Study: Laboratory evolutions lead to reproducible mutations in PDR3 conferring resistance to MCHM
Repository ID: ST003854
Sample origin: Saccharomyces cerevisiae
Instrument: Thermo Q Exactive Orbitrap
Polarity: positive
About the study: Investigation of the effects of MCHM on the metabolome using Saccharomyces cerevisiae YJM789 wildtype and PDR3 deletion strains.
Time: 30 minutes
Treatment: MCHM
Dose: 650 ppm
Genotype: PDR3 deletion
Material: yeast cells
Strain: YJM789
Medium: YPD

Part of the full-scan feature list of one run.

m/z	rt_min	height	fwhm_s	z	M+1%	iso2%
349.184	0.21	5.4e5	4	-	-	-
90.056	0.21	5.3e5	12	-	-	-
204.123	0.21	5.0e5	5	-	-	-
167.118	0.21	5.0e5	2	-	-	-
169.061	0.21	4.8e5	2	-	-	-
393.210	0.21	3.8e5	3	-	-	-
284.170	0.21	2.6e5	5	-	-	-
128.071	0.21	1.9e5	9	-	-	-
195.123	0.22	2.2e6	6	-	-	-
169.097	0.22	1.8e6	2	-	-	-
344.228	0.22	1.7e6	5	-	-	-
300.202	0.22	1.6e6	6	-	-	-
239.149	0.22	1.3e6	5	-	-	-
112.018	0.22	1.3e6	4	-	-	-
388.254	0.22	1.2e6	5	-	-	-
256.176	0.22	1.2e6	5	-	-	-
110.021	0.22	1.0e6	3	-	-	-
125.071	0.22	8.5e5	4	-	-	-
132.532	0.22	8.0e5	5	-	-	-
148.061	0.22	6.0e5	14	-	-	-
283.175	0.22	3.7e5	6	-	-	-
134.045	0.22	3.4e5	10	-	-	-
90.508	0.22	3.2e5	4	-	-	-
217.065	0.22	2.7e5	2	-	-	-
112.021	0.22	2.5e5	4	-	-	-
91.006	0.22	2.5e5	2	-	-	-
340.187	0.22	2.3e5	2	-	-	-
409.184	0.22	2.1e5	9	-	-	-
365.158	0.22	2.1e5	6	-	-	-
193.065	0.22	1.4e5	7	-	-	-
157.097	0.24	2.6e5	6	-	-	-
144.048	0.25	2.4e6	3	-	-	-
406.244	0.25	1.2e5	29	-	-	-
165.066	0.26	2.3e5	4	-	-	-
272.259	0.26	1.3e5	22	-	-	-
320.207	0.26	9.8e4	22	-	-	-
494.297	0.26	9.6e4	20	-	-	-
450.270	0.26	9.4e4	19	-	-	-
139.076	0.26	7.8e4	22	-	-	-
199.108	0.28	1.2e6	4	-	-	-
188.074	0.28	3.2e5	4	-	-	-
104.071	0.28	2.2e5	5	-	-	-
130.044	0.28	1.3e5	4	-	-	-
190.993	0.28	1.2e5	4	-	-	-
196.108	0.29	1.1e6	3	-	-	-
143.082	0.29	3.6e5	5	-	-	-
183.113	0.29	2.9e5	4	-	-	-
137.071	0.29	2.9e5	3	-	-	-
127.087	0.29	1.6e5	6	-	-	-
157.109	0.29	1.3e5	32	-	-	-
134.081	0.29	1.3e5	25	-	-	-
201.124	0.29	1.3e5	6	-	-	-
497.236	0.29	1.2e5	8	-	-	-
353.157	0.29	1.1e5	4	-	-	-
173.129	0.30	1.1e6	5	-	-	-
229.119	0.30	1.0e6	8	1	11	-
174.014	0.30	3.6e5	6	-	-	-
242.100	0.30	3.1e5	4	-	-	-
205.962	0.30	3.0e5	5	-	-	-
195.111	0.30	3.0e5	3	-	-	-
189.988	0.30	2.8e5	5	-	-	-
385.184	0.30	2.4e5	7	-	-	-
159.113	0.30	2.2e5	4	-	-	-
201.033	0.30	1.8e5	5	-	-	-
138.078	0.30	1.7e5	10	-	-	-
341.158	0.30	1.7e5	9	-	-	-
403.194	0.30	1.7e5	7	-	-	-
441.210	0.30	1.6e5	7	-	-	-
415.194	0.30	1.6e5	6	-	-	-
397.220	0.30	1.5e5	10	-	-	-
131.047	0.30	1.5e5	3	-	-	-
453.210	0.30	1.4e5	14	-	-	-
202.108	0.30	1.4e5	7	-	-	-
383.204	0.30	1.4e5	25	-	-	-
399.199	0.30	1.3e5	10	-	-	-
411.199	0.30	1.3e5	7	-	-	-
345.153	0.30	1.2e5	9	-	-	-
326.378	0.30	1.2e5	64	-	-	-
357.152	0.30	1.2e5	6	-	-	-
367.173	0.30	1.2e5	20	-	-	-
395.168	0.30	1.1e5	26	-	-	-
413.178	0.30	1.1e5	7	-	-	-
153.114	0.30	1.0e5	12	-	-	-
387.199	0.30	9.8e4	10	-	-	-
419.190	0.30	9.7e4	5	-	-	-
80.994	0.30	9.5e4	7	-	-	-
467.262	0.30	9.3e4	4	-	-	-
477.231	0.30	8.9e4	4	-	-	-
395.204	0.30	8.6e4	4	-	-	-
270.316	0.30	8.5e4	17	-	-	-
427.194	0.30	8.2e4	5	-	-	-
427.231	0.30	8.1e4	5	-	-	-
423.199	0.30	8.1e4	6	-	-	-
437.194	0.32	7.8e5	7	-	-	-
84.045	0.32	6.8e5	6	-	-	-
550.629	0.32	4.7e5	5	1	39	-
211.108	0.32	4.5e5	6	-	-	-
227.139	0.32	3.6e5	5	-	-	-
523.325	0.32	3.3e5	8	1	28	-
113.035	0.32	3.3e5	4	-	-	-
176.038	0.32	2.5e5	14	-	-	-
397.184	0.32	1.9e5	7	-	-	-
569.382	0.32	1.6e5	6	-	-	-
245.059	0.32	1.4e5	6	-	-	-
455.226	0.32	1.4e5	10	-	-	-
369.225	0.32	1.3e5	28	-	-	-
499.252	0.32	1.2e5	14	-	-	-
581.257	0.32	1.2e5	10	-	-	-
190.958	0.32	1.2e5	28	-	-	-
258.078	0.32	1.1e5	5	-	-	-
246.243	0.32	1.1e5	17	-	-	-
383.168	0.32	1.1e5	6	-	-	-
384.296	0.32	9.5e4	20	-	-	-
343.173	0.32	7.8e4	4	-	-	-
144.066	0.33	1.3e6	6	-	-	-
239.101	0.33	5.4e5	6	-	-	-
123.048	0.33	4.4e5	3	-	-	-
170.093	0.33	4.3e5	4	-	-	-
525.304	0.33	4.0e5	10	1	30	-
217.119	0.33	4.0e5	8	-	-	-
471.221	0.33	2.2e5	9	-	-	-
443.226	0.33	1.7e5	10	-	-	-
120.066	0.33	1.7e5	8	-	-	-
459.221	0.33	1.3e5	12	-	-	-
439.231	0.33	1.3e5	9	-	-	-
381.189	0.33	1.3e5	7	-	-	-
322.138	0.33	1.2e5	6	-	-	-
314.342	0.33	1.1e5	13	-	-	-
712.397	0.33	9.5e4	11	-	-	-
275.278	0.33	9.3e4	16	-	-	-
172.061	0.33	9.0e4	7	-	-	-
483.257	0.33	8.6e4	5	-	-	-
280.137	0.34	1.3e6	3	-	-	-
162.076	0.34	8.2e5	6	-	-	-
190.071	0.34	5.3e5	8	-	-	-
372.348	0.34	3.4e5	17	-	-	-
102.056	0.34	2.4e5	5	-	-	-
133.061	0.34	2.3e5	7	-	-	-
254.112	0.34	1.1e5	10	-	-	-
203.103	0.34	1.1e5	9	-	-	-
137.096	0.34	1.1e5	27	-	-	-
187.108	0.34	1.0e5	4	-	-	-
127.051	0.34	9.5e4	13	-	-	-
126.103	0.34	9.4e4	15	-	-	-
126.067	0.34	8.6e4	14	-	-	-
355.173	0.34	8.4e4	6	-	-	-
146.060	0.36	1.7e6	6	1	9	-
185.092	0.36	1.5e6	4	-	-	-
228.135	0.36	6.5e5	6	-	-	-
215.103	0.36	1.3e5	10	-	-	-
189.087	0.36	1.3e5	3	-	-	-
422.384	0.36	8.9e4	20	-	-	-
117.066	0.36	8.3e4	12	-	-	-
438.271	0.36	8.0e4	8	-	-	-
103.070	0.36	7.6e4	3	-	-	-
147.077	0.37	6.5e5	6	-	-	-
213.087	0.37	3.7e5	6	-	-	-
390.248	0.37	1.3e5	28	-	-	-
236.096	0.37	1.1e5	4	-	-	-
244.206	0.37	9.4e4	6	-	-	-
466.374	0.37	8.1e4	5	-	-	-
306.191	0.37	8.1e4	9	-	-	-
388.269	0.37	7.9e4	12	-	-	-
148.097	0.37	7.8e4	7	-	-	-
388.394	0.37	7.6e4	8	-	-	-
368.265	0.37	7.1e4	11	-	-	-
240.144	0.37	7.0e4	7	-	-	-
97.040	0.39	2.0e6	4	-	-	-
201.233	0.39	7.2e5	3	-	-	-
116.071	0.39	4.8e5	10	-	-	-
257.051	0.39	2.1e5	4	-	-	-
262.119	0.39	1.8e5	6	-	-	-
200.103	0.39	1.1e5	5	-	-	-
200.238	0.39	1.1e5	18	-	-	-
358.368	0.39	1.0e5	17	-	-	-
466.302	0.39	9.5e4	9	-	-	-
464.286	0.39	9.1e4	3	-	-	-
394.244	0.39	8.8e4	8	-	-	-
374.254	0.39	8.4e4	25	-	-	-
432.259	0.39	6.3e4	5	-	-	-
241.170	0.40	8.4e5	3	-	-	-
190.993	0.40	2.3e5	9	-	-	-
234.035	0.40	2.2e5	4	-	-	-
151.062	0.40	1.4e5	3	-	-	-
709.515	0.40	9.4e4	4	-	-	-
152.949	0.40	9.0e4	22	-	-	-
348.238	0.40	8.8e4	14	-	-	-
416.264	0.40	7.5e4	10	-	-	-
199.108	0.41	1.7e6	5	1	8	-
213.124	0.41	5.8e5	5	-	-	-
167.155	0.41	5.2e5	6	-	-	-
219.186	0.41	3.0e5	3	-	-	-
173.092	0.41	1.5e5	3	-	-	-
158.191	0.41	1.3e5	14	-	-	-
430.244	0.43	6.8e5	4	-	-	-
205.170	0.43	4.6e5	3	-	-	-
280.181	0.43	3.7e5	4	-	-	-
242.150	0.43	3.6e5	9	-	-	-
214.119	0.43	3.1e5	5	-	-	-
203.155	0.43	1.8e5	4	-	-	-
